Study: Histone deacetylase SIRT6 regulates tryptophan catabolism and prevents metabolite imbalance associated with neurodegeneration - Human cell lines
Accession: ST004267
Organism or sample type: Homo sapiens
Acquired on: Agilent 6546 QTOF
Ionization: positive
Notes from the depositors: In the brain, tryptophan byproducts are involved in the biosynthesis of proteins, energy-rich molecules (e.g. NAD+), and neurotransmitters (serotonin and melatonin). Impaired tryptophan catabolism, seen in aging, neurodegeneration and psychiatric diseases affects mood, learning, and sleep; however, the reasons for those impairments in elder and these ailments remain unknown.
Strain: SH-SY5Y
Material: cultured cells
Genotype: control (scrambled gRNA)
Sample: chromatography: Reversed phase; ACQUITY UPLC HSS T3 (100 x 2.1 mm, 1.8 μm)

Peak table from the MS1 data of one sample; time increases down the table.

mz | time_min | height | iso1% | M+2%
359.141 | 6.09 | 1.8e4 | - | -
547.307 | 6.09 | 1.4e4 | - | -
243.083 | 6.09 | 1.4e4 | - | -
345.144 | 6.11 | 3.4e4 | 27 | -
415.217 | 6.11 | 1.5e4 | - | -
455.158 | 6.13 | 2.4e4 | 28 | -
173.078 | 6.13 | 2.1e4 | - | -
416.602 | 6.13 | 1.4e4 | 45 | -
213.073 | 6.15 | 1.3e4 | - | -
189.123 | 6.15 | 1.3e4 | - | -
102.091 | 6.17 | 5.9e4 | - | -
559.188 | 6.17 | 2.8e4 | 54 | -
488.264 | 6.17 | 1.7e4 | 82 | -
289.089 | 6.17 | 1.5e4 | - | -
263.142 | 6.19 | 3.8e4 | 19 | -
316.126 | 6.19 | 1.3e4 | - | -
357.087 | 6.19 | 1.3e4 | - | -
307.064 | 6.22 | 9.1e4 | 15 | 13
285.082 | 6.22 | 7.2e4 | 16 | -
190.053 | 6.22 | 6.2e4 | 8 | -
323.038 | 6.22 | 2.0e4 | - | -
424.143 | 6.22 | 1.6e4 | - | -
519.240 | 6.22 | 1.4e4 | - | -
601.333 | 6.24 | 7.5e4 | 36 | -
194.117 | 6.24 | 3.9e4 | - | -
301.170 | 6.24 | 3.0e4 | - | -
375.223 | 6.24 | 1.8e4 | - | -
557.328 | 6.24 | 1.2e4 | - | -
334.139 | 6.28 | 2.2e4 | - | -
295.164 | 6.30 | 4.8e4 | 18 | -
144.174 | 6.30 | 4.4e4 | - | -
181.083 | 6.30 | 3.3e4 | - | -
389.238 | 6.30 | 3.3e4 | - | -
354.194 | 6.30 | 2.0e4 | 36 | -
111.020 | 6.30 | 1.4e4 | - | -
245.089 | 6.30 | 1.4e4 | - | -
363.624 | 6.32 | 3.3e4 | 39 | -
229.073 | 6.32 | 1.9e4 | - | -
156.042 | 6.32 | 1.5e4 | - | -
199.057 | 6.34 | 8.8e4 | - | -
159.065 | 6.34 | 7.4e4 | - | -
239.236 | 6.34 | 2.6e4 | - | -
376.170 | 6.34 | 1.9e4 | 21 | -
158.003 | 6.36 | 8.9e4 | - | -
405.569 | 6.36 | 3.3e4 | 31 | -
113.059 | 6.36 | 2.5e4 | - | -
225.109 | 6.36 | 2.3e4 | - | -
287.585 | 6.36 | 2.0e4 | - | -
310.113 | 6.36 | 1.6e4 | - | -
431.766 | 6.38 | 5.2e4 | 43 | -
434.572 | 6.38 | 1.8e4 | 30 | -
153.052 | 6.38 | 1.5e4 | - | -
276.180 | 6.40 | 4.8e4 | - | -
267.144 | 6.40 | 3.9e4 | - | -
244.154 | 6.40 | 3.9e4 | - | -
419.188 | 6.40 | 1.9e4 | - | -
318.165 | 6.40 | 1.6e4 | - | -
215.089 | 6.40 | 1.3e4 | - | -
267.133 | 6.42 | 7.8e4 | 15 | -
237.123 | 6.42 | 7.4e4 | - | -
167.012 | 6.42 | 3.4e4 | - | -
401.202 | 6.42 | 2.0e4 | - | -
221.091 | 6.45 | 4.7e4 | - | -
160.075 | 6.45 | 3.6e4 | - | -
352.197 | 6.45 | 3.5e4 | 39 | -
471.153 | 6.45 | 2.3e4 | - | -
514.202 | 6.45 | 1.9e4 | - | -
305.021 | 6.45 | 1.7e4 | - | -
363.180 | 6.45 | 1.4e4 | - | -
205.466 | 6.45 | 1.4e4 | - | -
173.071 | 6.45 | 1.4e4 | - | -
601.296 | 6.45 | 1.4e4 | - | -
447.136 | 6.45 | 1.3e4 | - | -
364.186 | 6.45 | 1.3e4 | - | -
712.091 | 6.47 | 1.1e5 | 26 | 7
130.065 | 6.47 | 1.0e5 | 15 | -
146.060 | 6.47 | 1.0e5 | 12 | -
465.179 | 6.47 | 5.4e4 | 25 | -
144.080 | 6.47 | 5.1e4 | 13 | -
667.194 | 6.47 | 5.0e4 | 47 | 31
810.132 | 6.47 | 4.9e4 | 32 | 14
765.002 | 6.47 | 4.4e4 | 33 | -
205.311 | 6.47 | 4.3e4 | - | -
435.259 | 6.47 | 4.2e4 | - | -
204.088 | 6.47 | 4.1e4 | 28 | -
205.334 | 6.47 | 3.9e4 | - | -
157.076 | 6.47 | 3.9e4 | - | -
969.092 | 6.47 | 3.8e4 | 46 | 20
868.136 | 6.47 | 3.2e4 | 36 | -
407.170 | 6.47 | 3.0e4 | 33 | -
346.154 | 6.47 | 3.0e4 | - | -
118.065 | 6.47 | 3.0e4 | - | -
632.249 | 6.47 | 2.9e4 | 79 | -
143.073 | 6.47 | 2.6e4 | - | -
170.060 | 6.47 | 2.6e4 | - | -
205.373 | 6.47 | 2.5e4 | - | -
841.324 | 6.47 | 2.4e4 | 50 | -
237.087 | 6.47 | 2.2e4 | - | -
203.081 | 6.47 | 2.0e4 | - | -
289.049 | 6.47 | 1.6e4 | - | -
205.449 | 6.47 | 1.6e4 | - | -
870.276 | 6.47 | 1.6e4 | - | -
871.282 | 6.47 | 1.5e4 | - | -
651.221 | 6.47 | 1.5e4 | 47 | -
912.162 | 6.47 | 1.5e4 | 31 | -
205.429 | 6.47 | 1.3e4 | - | -
158.060 | 6.47 | 1.3e4 | - | -
916.181 | 6.47 | 1.3e4 | - | -
463.105 | 6.47 | 1.3e4 | - | -
788.170 | 6.49 | 5.7e4 | 34 | -
631.307 | 6.49 | 3.4e4 | - | -
205.391 | 6.49 | 1.9e4 | - | -
345.151 | 6.49 | 1.5e4 | - | -
453.150 | 6.51 | 3.2e4 | 28 | -
390.186 | 6.51 | 2.8e4 | 29 | -
698.385 | 6.51 | 2.5e4 | 54 | -
405.201 | 6.51 | 2.5e4 | 41 | -
449.199 | 6.51 | 2.3e4 | - | -
160.133 | 6.51 | 1.8e4 | - | -
182.115 | 6.51 | 1.4e4 | - | -
472.239 | 6.51 | 1.4e4 | - | -
283.126 | 6.53 | 9.1e4 | 12 | -
115.087 | 6.53 | 8.8e4 | - | -
369.212 | 6.53 | 8.1e4 | 20 | -
340.162 | 6.53 | 6.1e4 | 20 | -
246.126 | 6.53 | 3.8e4 | 22 | -
109.560 | 6.53 | 1.8e4 | - | -
679.221 | 6.53 | 1.7e4 | 44 | -
832.114 | 6.53 | 1.6e4 | 34 | -
486.291 | 6.53 | 1.4e4 | - | -
204.060 | 6.55 | 1.0e5 | 10 | -
194.032 | 6.55 | 9.5e4 | - | -
80.948 | 6.55 | 6.0e4 | - | -
117.549 | 6.55 | 5.3e4 | - | -
424.211 | 6.55 | 5.1e4 | 19 | -
245.185 | 6.55 | 5.1e4 | 16 | -
96.080 | 6.55 | 4.6e4 | - | -
327.099 | 6.55 | 4.2e4 | - | -
125.535 | 6.55 | 3.5e4 | - | -
255.042 | 6.55 | 3.5e4 | - | -
153.578 | 6.55 | 3.4e4 | - | -
363.624 | 6.55 | 3.0e4 | 37 | -
311.127 | 6.55 | 2.9e4 | - | -
196.029 | 6.55 | 2.8e4 | - | -
467.284 | 6.55 | 2.5e4 | - | -
317.144 | 6.55 | 2.2e4 | - | -
174.123 | 6.55 | 2.1e4 | - | -
287.154 | 6.55 | 2.1e4 | - | -
239.070 | 6.55 | 2.0e4 | - | -
82.945 | 6.55 | 2.0e4 | - | -
97.036 | 6.55 | 2.0e4 | - | -
408.233 | 6.55 | 1.9e4 | - | -
114.297 | 6.55 | 1.9e4 | - | -
223.092 | 6.55 | 1.8e4 | - | -
394.589 | 6.55 | 1.7e4 | 51 | -
295.150 | 6.55 | 1.7e4 | - | -
114.326 | 6.55 | 1.6e4 | - | -
79.054 | 6.55 | 1.6e4 | - | -
726.241 | 6.55 | 1.5e4 | - | -
97.065 | 6.55 | 1.4e4 | - | -
114.312 | 6.55 | 1.4e4 | - | -
116.105 | 6.55 | 1.3e4 | - | -
69.070 | 6.55 | 1.3e4 | - | -
340.465 | 6.57 | 7.6e4 | 51 | -
510.193 | 6.57 | 4.5e4 | 48 | -
380.111 | 6.57 | 2.4e4 | - | -
439.675 | 6.57 | 1.8e4 | 71 | -
102.091 | 6.59 | 9.5e4 | - | -
454.109 | 6.59 | 3.3e4 | - | -
498.267 | 6.59 | 2.8e4 | - | -
593.265 | 6.59 | 2.7e4 | 48 | -
231.120 | 6.59 | 2.5e4 | - | -
498.017 | 6.59 | 2.2e4 | - | -
663.687 | 6.59 | 2.0e4 | 82 | -
497.202 | 6.59 | 1.9e4 | - | -
203.138 | 6.59 | 1.4e4 | - | -
293.113 | 6.61 | 7.8e4 | 18 | -
227.558 | 6.61 | 6.6e4 | - | -
315.094 | 6.61 | 4.0e4 | - | -
551.965 | 6.61 | 1.3e4 | - | -
295.165 | 6.63 | 8.1e4 | - | -
508.002 | 6.63 | 7.5e4 | 14 | -
712.362 | 6.63 | 5.8e4 | - | -
263.142 | 6.63 | 5.1e4 | - | -
831.088 | 6.63 | 3.7e4 | - | -
280.960 | 6.63 | 3.3e4 | - | -
530.244 | 6.63 | 1.6e4 | - | -
573.288 | 6.63 | 1.6e4 | - | -
996.703 | 6.63 | 1.5e4 | - | -
502.249 | 6.63 | 1.5e4 | - | -
711.932 | 6.63 | 1.4e4 | - | -
343.197 | 6.63 | 1.3e4 | - | -
301.473 | 6.65 | 8.2e4 | - | -
516.317 | 6.65 | 7.6e4 | 35 | -
494.713 | 6.65 | 7.3e4 | 56 | -
249.086 | 6.65 | 7.2e4 | 16 | -
712.218 | 6.65 | 5.6e4 | - | -
830.754 | 6.65 | 5.1e4 | - | -
712.505 | 6.65 | 4.2e4 | - | -
712.075 | 6.65 | 4.1e4 | - | -
